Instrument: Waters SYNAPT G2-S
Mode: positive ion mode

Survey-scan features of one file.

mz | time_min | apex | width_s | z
386.286 | 6.87 | 3.5e3 | 17 | -
382.256 | 6.87 | 3.4e3 | 33 | -
265.176 | 6.87 | 2.9e3 | 20 | -
175.147 | 6.87 | 2.7e3 | 17 | -
135.116 | 6.87 | 2.5e3 | 58 | -
247.167 | 6.87 | 2.3e3 | 53 | -
467.148 | 6.93 | 1.5e5 | 12 | -
209.116 | 6.93 | 1.4e5 | 12 | -
414.296 | 6.93 | 2.8e4 | 17 | -
261.107 | 6.93 | 2.1e4 | 15 | 1
355.169 | 6.93 | 1.0e4 | 20 | -
153.054 | 6.93 | 7.6e3 | 20 | -
393.148 | 6.93 | 7.4e3 | 12 | -
651.364 | 6.93 | 2.3e3 | 24 | -
328.246 | 7.01 | 7.8e4 | 13 | -
489.241 | 7.01 | 5.3e4 | 20 | -
255.209 | 7.01 | 4.4e4 | 17 | 1
437.210 | 7.01 | 2.7e4 | 17 | 1
341.245 | 7.01 | 2.0e4 | 17 | -
251.126 | 7.01 | 1.5e4 | 12 | -
273.219 | 7.01 | 1.1e4 | 17 | -
340.245 | 7.01 | 9.6e3 | 17 | -
413.174 | 7.01 | 8.5e3 | 20 | 1
553.288 | 7.01 | 5.7e3 | 20 | -
479.220 | 7.01 | 4.1e3 | 29 | -
203.178 | 7.01 | 3.8e3 | 17 | -
145.100 | 7.01 | 3.1e3 | 99 | -
199.147 | 7.01 | 2.5e3 | 46 | -
215.177 | 7.01 | 2.3e3 | 45 | -
465.206 | 7.01 | 2.3e3 | 42 | -
353.245 | 7.07 | 1.6e4 | 24 | -
344.186 | 7.07 | 4.9e3 | 25 | -
589.292 | 7.07 | 4.8e3 | 17 | -
511.246 | 7.07 | 3.6e3 | 17 | -
325.159 | 7.07 | 3.0e3 | 33 | -
384.271 | 7.15 | 5.3e3 | 12 | -
355.260 | 7.21 | 3.1e4 | 17 | -
555.305 | 7.21 | 1.6e4 | 17 | 1
373.270 | 7.21 | 1.1e4 | 17 | 1
342.261 | 7.21 | 9.8e3 | 17 | 1
